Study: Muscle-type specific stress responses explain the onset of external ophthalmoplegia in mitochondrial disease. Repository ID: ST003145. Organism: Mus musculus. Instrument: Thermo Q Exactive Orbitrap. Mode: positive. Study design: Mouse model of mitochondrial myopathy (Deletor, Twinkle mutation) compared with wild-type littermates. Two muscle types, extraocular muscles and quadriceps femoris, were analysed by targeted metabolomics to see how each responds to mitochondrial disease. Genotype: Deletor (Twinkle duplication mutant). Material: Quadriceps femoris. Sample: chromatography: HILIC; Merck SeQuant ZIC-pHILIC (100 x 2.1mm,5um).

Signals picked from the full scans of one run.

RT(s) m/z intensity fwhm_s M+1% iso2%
502 79.990 2.4e6 12 4 -
502 202.180 1.1e6 28 - -
502 293.063 3.7e5 9 - -
502 214.082 1.3e5 11 - -
503 131.082 9.0e5 10 - -
503 176.888 2.8e5 9 - -
503 96.068 1.2e5 6 - -
505 150.089 1.8e6 13 14 -
505 241.130 7.4e5 19 - -
505 285.156 6.9e5 12 - -
505 282.147 4.9e5 10 - -
505 212.103 2.5e5 7 - -
505 156.102 2.0e5 10 - -
505 371.757 1.9e5 8 - -
505 171.017 1.4e5 6 - -
506 299.172 2.2e6 12 16 -
506 116.065 1.9e6 14 - -
506 262.129 1.4e6 12 - -
506 317.789 2.6e5 30 - -
506 113.107 1.3e5 14 - -
507 133.061 2.4e5 17 - -
507 431.849 2.0e5 12 - -
507 191.626 1.6e5 12 - -
507 250.808 1.3e5 29 - -
508 327.158 4.4e5 12 - -
508 529.807 3.7e5 10 - -
508 150.078 2.4e5 13 - -
508 246.004 2.1e5 14 - -
508 180.877 1.8e5 9 - -
508 94.905 1.7e5 33 - -
508 71.073 1.6e5 7 - -
508 231.975 1.6e5 12 - -
509 247.949 2.7e6 10 6 23
509 231.134 1.3e6 8 - -
509 329.895 1.0e6 10 - -
509 452.699 9.3e5 43 - -
509 231.170 8.0e5 12 - -
509 191.982 7.7e5 8 - -
509 391.895 5.6e5 10 - -
509 591.807 5.5e5 9 - -
509 385.861 4.6e5 12 - -
509 491.851 4.4e5 10 - -
509 154.027 3.2e5 9 - -
509 387.859 2.5e5 6 - -
509 263.132 1.9e5 13 - -
509 212.090 1.8e5 21 - -
509 71.062 1.7e5 5 - -
510 291.939 1.2e6 9 - -
510 429.851 6.0e5 9 - -
510 467.806 4.7e5 9 - -
510 293.937 2.7e5 10 - -
510 227.080 2.5e5 12 - -
510 439.792 1.4e5 28 - -
510 176.852 1.2e5 24 - -
512 238.876 8.2e5 47 - -
512 157.097 7.9e5 13 - -
512 116.077 6.1e5 13 - -
512 94.927 3.4e5 22 - -
512 331.892 2.6e5 10 - -
512 493.849 2.4e5 8 - -
512 508.666 2.0e5 21 - -
512 347.183 1.6e5 21 - -
513 116.076 2.0e6 13 - -
513 189.123 1.6e6 10 - -
513 116.037 1.2e6 10 - -
513 172.170 1.0e6 26 17 -
513 116.103 8.4e5 9 - -
513 116.061 4.4e5 12 - -
513 178.865 3.0e5 26 - -
513 593.805 2.8e5 12 - -
513 580.697 2.7e5 17 - -
513 339.836 2.1e5 26 - -
513 290.159 1.7e5 8 - -
513 531.806 1.4e5 9 - -
514 305.093 1.1e6 12 - -
514 260.161 6.5e5 12 - -
514 315.791 5.5e5 44 - -
514 98.926 3.6e5 35 - -
514 208.064 2.6e5 8 - -
514 150.113 1.6e5 9 - -
514 287.135 1.2e5 12 - -
515 94.954 1.7e5 17 - -
516 229.246 2.4e5 10 - -
516 180.878 2.1e5 15 - -
517 134.081 3.8e5 13 - -
517 142.086 2.5e5 14 - -
519 190.144 1.4e6 12 - -
519 194.118 5.7e5 103 - -
519 243.109 4.1e5 9 - -
519 626.066 2.3e5 7 - -
519 298.117 2.2e5 9 - -
519 57.288 2.2e5 10 - -
519 117.102 1.8e5 33 - -
519 95.060 1.3e5 9 - -
520 576.701 2.0e6 44 - -
520 676.657 1.4e6 34 - -
520 230.152 1.1e6 10 - -
520 220.191 8.5e5 20 - -
520 72.081 6.5e5 7 - -
520 176.813 3.2e5 38 - -
520 132.077 3.1e5 8 - -
520 284.099 2.7e5 9 - -
520 284.136 2.2e5 13 - -
520 219.134 2.0e5 8 - -
521 176.868 1.4e6 20 - -
521 148.097 1.2e6 10 - -
521 222.113 6.3e5 45 - -
521 313.151 5.7e5 9 - -
521 588.110 5.1e5 10 - -
521 322.055 4.0e5 8 - -
521 477.748 3.9e5 15 - -
521 479.746 2.2e5 8 - -
521 518.697 1.8e5 9 - -
521 139.123 1.5e5 12 - -
522 143.082 2.2e6 6 - -
522 146.081 1.7e6 9 15 -
522 176.939 3.1e5 28 - -
522 123.044 2.5e5 7 - -
522 379.789 1.8e5 12 - -
522 152.057 1.7e5 8 - -
523 343.234 2.0e6 10 17 -
523 257.993 1.5e6 10 - -
523 176.869 1.4e6 5 - -
523 369.213 6.0e5 13 - -
523 255.145 5.5e5 6 - -
523 247.166 4.5e5 13 - -
523 255.134 2.9e5 8 - -
523 459.904 2.5e5 6 - -
523 233.845 2.4e5 26 - -
524 136.076 2.5e6 9 8 -
524 203.223 8.4e5 44 - -
524 172.121 8.0e5 10 15 -
524 144.066 6.0e5 10 - -
524 742.653 1.9e5 8 - -
524 105.074 1.7e5 12 - -
524 178.882 1.4e5 7 - -
526 162.105 2.5e6 5 - -
526 58.065 1.4e6 7 - -
526 318.784 1.1e6 45 - -
526 457.906 9.6e5 13 - -
526 395.905 8.0e5 9 - -
526 179.877 4.9e5 50 - -
526 557.862 4.9e5 9 - -
526 495.861 4.6e5 9 - -
526 351.915 4.2e5 7 - -
526 642.698 4.1e5 33 - -
526 595.817 2.2e5 7 - -
527 516.698 5.9e5 35 - -
527 166.053 5.0e5 10 - -
527 377.791 4.3e5 33 - -
527 147.044 3.5e5 9 - -
527 255.063 1.8e5 14 - -
528 540.743 1.3e6 43 - -
529 640.699 1.5e6 43 - -
529 578.699 1.0e6 37 - -
529 357.949 6.4e5 10 - -
530 416.742 2.4e6 23 - -
530 440.786 1.7e6 14 - -
530 514.700 1.7e6 19 - -
530 678.655 1.3e6 8 - -
530 340.830 1.3e6 45 - -
530 380.784 9.0e5 17 - -
530 280.828 8.5e5 13 - -
530 103.039 6.7e5 10 - -
530 776.613 5.2e5 13 - -
531 160.144 2.1e6 15 - -
531 738.657 1.1e6 29 - -
531 91.687 3.4e5 7 - -
532 94.931 1.3e6 10 - -
534 112.896 2.0e6 3 - -
534 59.049 6.6e5 12 - -
534 140.918 5.4e5 21 - -
535 162.125 1.9e6 10 - -
535 200.068 1.5e6 13 - -
535 101.060 1.0e6 13 - -
535 198.089 7.5e5 7 - -
535 159.917 7.4e5 12 - -
535 102.091 6.3e5 14 - -
535 251.185 5.7e5 10 - -
535 236.838 5.6e5 51 - -
536 55.055 1.9e6 6 - -
536 162.091 1.1e6 9 - -
536 280.149 5.8e5 20 - -
536 161.893 5.2e5 14 - -
536 162.333 4.8e5 10 - -
537 160.080 2.7e6 10 - -
537 130.159 2.4e6 27 - -
537 450.720 2.4e6 23 - -
537 614.675 1.0e6 20 - -
537 314.806 9.0e5 23 - -
537 160.351 5.4e5 8 - -
538 122.081 5.9e5 8 - -
538 392.715 5.8e5 23 - -
538 488.676 4.9e5 19 - -
538 69.045 4.5e5 9 - -
539 552.675 9.4e5 14 - -
539 254.803 7.7e5 19 - -
539 315.791 5.0e5 7 - -
539 261.037 3.5e5 8 - -
541 412.765 1.1e6 20 - -
541 512.721 9.4e5 22 - -
541 550.677 9.0e5 22 - -
542 388.720 2.3e6 21 - -
542 213.064 2.1e6 8 - -
542 452.718 1.9e6 20 - -
542 308.772 1.7e6 22 - -
542 390.718 1.6e6 22 - -
542 144.102 9.9e5 8 - -
542 612.677 9.4e5 22 - -
542 348.134 9.2e5 16 - -
542 176.883 7.6e5 10 - -
542 282.903 6.8e5 6 - -
542 388.738 6.5e5 14 - -
542 251.020 5.3e5 7 - -
542 454.716 5.3e5 21 - -
542 650.633 5.2e5 17 - -
542 243.981 4.6e5 5 - -
542 232.041 3.2e5 17 - -
542 244.948 2.9e5 7 - -
542 137.046 2.6e5 5 - -
543 306.774 2.7e6 23 - -
543 224.128 2.6e6 26 15 -
543 352.762 2.3e6 22 - -
543 312.808 1.2e6 22 - -
543 490.674 3.9e5 13 - -
543 322.970 2.9e5 8 - -
543 390.736 2.6e5 15 - -
543 160.097 2.5e5 12 - -
543 416.760 1.9e5 14 - -
543 215.062 1.7e5 7 - -
544 171.113 2.8e6 22 - -
544 328.736 9.8e5 14 - -
544 176.882 5.6e5 6 - -
544 310.770 5.1e5 17 - -
544 514.719 5.0e5 22 - -
544 588.651 4.7e5 15 - -
544 247.058 4.4e5 7 - -
544 341.146 3.5e5 9 - -
544 277.095 3.3e5 15 - -
544 344.091 2.4e5 6 - -
544 113.107 2.0e5 13 - -
544 444.686 1.7e5 12 - -
544 660.585 1.5e5 8 - -
545 170.860 2.7e6 20 - -
545 116.891 1.4e6 14 - -
545 426.694 1.3e6 15 - -
545 222.113 6.7e5 16 - -
545 386.741 6.5e5 14 - -
545 172.858 5.7e5 15 - -
545 586.654 5.4e5 14 - -
545 486.697 5.0e5 14 - -
545 384.702 4.1e5 14 - -
545 464.668 2.7e5 11 - -
545 490.692 2.4e5 13 - -
545 456.637 2.4e5 9 - -
545 662.583 2.2e5 11 - -
545 290.780 2.2e5 13 - -
545 176.889 1.8e5 14 - -
546 286.785 6.7e5 14 - -
546 500.627 4.3e5 12 - -
546 464.650 3.6e5 14 - -
546 498.630 3.1e5 13 - -
546 502.624 3.0e5 9 - -
546 510.580 2.7e5 8 - -
546 276.048 2.7e5 12 - -
546 548.535 1.8e5 6 - -
546 289.141 1.7e5 12 - -
546 628.604 1.4e5 12 - -
548 326.738 2.7e6 16 - -
548 324.741 2.5e6 15 - -
548 318.725 2.4e6 12 - -
548 282.156 1.8e6 13 17 -
548 141.582 1.8e6 7 - -
548 316.727 1.7e6 13 - -
548 400.670 1.7e6 13 - -
548 338.688 1.6e6 8 - -
548 246.790 1.3e6 14 - -
548 424.697 1.2e6 16 - -
548 320.722 1.1e6 12 - -
548 190.823 9.2e5 12 - -
548 402.668 8.9e5 12 - -
548 392.657 6.7e5 11 - -
548 414.762 6.3e5 17 - -
548 194.118 5.8e5 22 - -
548 428.692 5.7e5 14 - -
548 526.651 5.3e5 16 - -
548 488.695 5.3e5 19 - -
548 362.714 4.8e5 12 - -
548 390.660 4.7e5 11 - -
548 212.852 4.1e5 15 - -
548 408.626 3.9e5 8 - -
548 474.603 3.8e5 9 - -
548 536.604 3.4e5 8 - -
548 248.787 2.8e5 11 - -
548 404.665 2.8e5 13 - -
548 472.606 2.8e5 7 - -
548 438.644 2.6e5 8 - -
548 330.733 2.4e5 13 - -
548 574.559 2.3e5 7 - -
548 466.590 2.3e5 7 - -
548 576.557 1.9e5 8 - -
548 454.639 1.9e5 11 - -
548 136.062 1.8e5 11 - -
548 203.139 1.7e5 9 - -
548 458.634 1.6e5 8 - -
548 214.850 1.5e5 12 - -
548 217.911 1.4e5 7 - -
548 612.533 1.3e5 12 - -
549 336.691 2.4e6 8 - -
549 260.761 2.3e6 9 - -
549 225.117 2.1e6 13 21 -
549 334.694 1.3e6 9 - -
549 264.756 1.3e6 12 - -
549 398.673 1.2e6 12 - -
549 380.707 9.5e5 19 - -
549 410.623 7.3e5 8 - -
549 412.621 6.6e5 8 - -
549 394.655 6.5e5 8 - -
549 340.686 5.7e5 8 - -
549 562.627 5.0e5 13 - -
549 560.630 4.2e5 12 - -
549 486.553 4.1e5 8 - -
549 524.653 4.0e5 13 - -
549 476.601 3.8e5 9 - -
549 360.717 3.7e5 9 - -
549 414.618 3.7e5 8 - -
549 484.556 3.5e5 7 - -
549 564.625 3.4e5 11 - -
549 538.601 3.3e5 8 - -
549 322.720 3.1e5 11 - -
549 534.606 3.1e5 8 - -
549 462.653 2.9e5 12 - -
549 488.551 2.6e5 6 - -
549 396.652 2.3e5 9 - -
549 466.648 2.0e5 12 - -
549 482.558 2.0e5 6 - -
549 434.650 1.9e5 8 - -
549 598.585 1.7e5 11 - -
549 490.548 1.5e5 6 - -
549 638.557 1.5e5 5 - -
549 342.683 1.3e5 5 - -
549 440.642 1.2e5 5 - -
550 382.704 1.1e6 15 - -
550 288.782 6.1e5 14 - -
550 462.671 4.8e5 14 - -
550 148.097 3.7e5 14 - -
550 460.674 3.4e5 12 - -
550 436.647 3.2e5 9 - -
550 266.753 3.0e5 9 - -
550 158.154 2.4e5 12 - -
550 449.225 2.1e5 7 - -
550 512.577 1.9e5 8 - -
550 468.587 1.8e5 7 - -
550 538.582 1.5e5 7 - -
550 664.580 1.4e5 7 - -
550 686.609 1.4e5 11 - -
551 364.712 2.9e5 9 - -
551 156.102 2.9e5 11 - -
551 259.093 2.7e5 9 - -
551 590.649 2.4e5 12 - -
551 312.167 2.2e5 12 - -
551 141.999 2.0e5 8 - -
551 636.559 1.5e5 9 - -
551 112.901 1.4e5 6 - -
551 190.119 1.3e5 8 - -
552 121.068 1.8e6 4 - -
552 59.061 1.5e6 17 - -
552 203.223 7.8e5 28 - -
552 156.587 3.5e5 8 - -
552 386.240 3.3e5 12 - -
552 172.116 2.3e5 14 - -
552 198.923 2.1e5 13 - -
552 277.195 1.4e5 7 - -
553 156.042 2.3e5 9 - -
553 131.082 1.4e5 5 - -
555 176.868 9.7e5 9 - -
555 60.045 2.3e5 20 - -
556 121.570 2.1e6 3 - -
556 478.742 1.7e6 8 - -
556 538.745 1.3e6 9 - -
556 390.974 1.1e6 6 - -
556 576.701 1.1e6 7 - -
556 392.971 7.0e5 6 - -
556 490.931 5.6e5 5 - -
556 678.656 5.2e5 5 - -
556 318.784 5.2e5 9 - -
556 738.656 5.1e5 6 - -
556 676.657 4.4e5 8 - -
556 452.700 3.8e5 7 - -
556 516.698 3.1e5 3 - -
556 95.060 2.9e5 6 - -
556 454.697 2.0e5 6 - -
557 414.744 2.6e6 7 - -
557 378.786 2.3e6 9 - -
557 438.788 2.1e6 7 - -
557 167.049 1.8e6 8 - -
557 638.701 1.4e6 8 - -
557 416.742 1.1e6 7 - -
557 109.076 7.0e5 6 - -
557 440.786 6.5e5 7 - -
